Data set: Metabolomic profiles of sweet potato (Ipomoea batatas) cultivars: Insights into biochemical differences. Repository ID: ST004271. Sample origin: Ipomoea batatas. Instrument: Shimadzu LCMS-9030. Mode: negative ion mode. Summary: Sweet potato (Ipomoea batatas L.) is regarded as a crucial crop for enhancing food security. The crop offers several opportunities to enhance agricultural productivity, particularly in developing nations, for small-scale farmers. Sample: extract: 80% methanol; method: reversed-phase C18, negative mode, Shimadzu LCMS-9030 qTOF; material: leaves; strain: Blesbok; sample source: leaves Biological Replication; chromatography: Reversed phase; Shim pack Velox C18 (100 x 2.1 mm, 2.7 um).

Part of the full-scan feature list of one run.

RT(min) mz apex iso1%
3.96 194.277 8.6e2 -
3.96 193.980 8.5e2 -
3.97 693.279 2.8e3 49
3.97 625.122 2.6e3 -
3.97 969.205 2.6e3 -
3.97 132.997 1.8e3 -
3.97 193.324 1.7e3 -
3.97 193.667 1.5e3 -
3.97 193.292 1.2e3 -
3.97 193.879 1.1e3 -
3.97 193.701 1.1e3 -
3.97 193.948 1.1e3 -
3.97 193.832 1.1e3 -
3.97 440.021 1.1e3 -
3.97 857.197 1.0e3 -
3.97 593.152 9.4e2 -
3.97 689.126 8.8e2 -
3.97 193.378 2.4e3 -
3.97 543.134 2.1e3 -
3.97 303.091 1.8e3 -
3.97 515.509 1.7e3 -
3.97 193.274 1.3e3 -
3.97 669.184 1.2e3 -
3.97 674.125 1.2e3 -
3.97 337.151 9.1e2 -
3.98 515.283 3.2e3 -
3.98 559.147 2.7e3 34
3.98 461.110 2.4e3 35
3.98 646.173 2.0e3 48
3.98 193.362 1.9e3 -
3.98 849.148 1.4e3 -
3.98 430.181 1.2e3 -
3.98 193.930 1.2e3 -
3.98 715.131 1.1e3 41
3.98 194.235 8.5e2 -
3.98 498.141 2.7e3 -
3.98 134.004 2.7e3 -
3.98 407.193 2.5e3 -
3.98 193.343 2.2e3 -
3.98 539.099 2.1e3 -
3.98 547.220 2.1e3 -
3.98 515.666 2.1e3 -
3.98 193.412 1.9e3 -
3.98 515.455 1.8e3 81
3.98 516.635 1.7e3 -
3.98 573.166 1.6e3 -
3.98 395.095 1.4e3 -
3.98 193.518 1.3e3 -
3.98 373.150 1.3e3 -
3.98 193.425 1.3e3 -
3.98 515.804 1.3e3 -
3.98 516.061 1.3e3 -
3.98 516.716 1.2e3 -
3.98 221.086 1.2e3 -
3.98 193.303 1.2e3 -
3.98 516.369 1.1e3 -
3.98 585.221 9.9e2 -
3.98 193.896 9.7e2 -
3.98 193.966 8.5e2 -
3.98 193.501 1.8e3 -
3.98 851.163 1.7e3 45
3.98 693.103 1.3e3 50
3.98 515.771 1.3e3 -
3.98 291.044 1.1e3 -
3.98 193.750 1.0e3 -
3.98 193.649 9.2e2 -
3.98 194.258 8.8e2 -
3.98 193.686 8.4e2 -
3.99 516.230 2.8e3 -
3.99 134.008 2.1e3 -
3.99 353.023 2.0e3 -
3.99 647.143 1.8e3 47
3.99 911.137 1.5e3 -
3.99 533.096 1.4e3 -
3.99 723.190 1.3e3 -
3.99 193.488 1.3e3 -
3.99 194.213 8.2e2 -
3.99 415.154 1.4e3 -
3.99 824.220 1.3e3 -
3.99 493.175 1.0e3 -
3.99 692.136 9.5e2 -
3.99 517.516 8.2e2 -
4.00 515.744 2.5e3 -
4.00 193.253 2.2e3 -
4.00 497.111 2.2e3 39
4.00 495.191 1.9e3 -
4.00 193.394 1.7e3 -
4.00 511.089 1.2e3 -
4.00 385.106 1.1e3 -
4.00 489.105 3.1e3 28
4.00 509.168 2.0e3 -
4.00 579.136 1.7e3 59
4.00 516.009 1.7e3 -
4.00 515.850 1.5e3 -
4.00 515.076 1.2e3 -
4.00 681.182 1.1e3 -
4.00 393.177 1.0e3 -
4.00 527.051 9.0e2 -
4.00 247.055 8.2e2 -
4.00 441.177 3.0e3 -
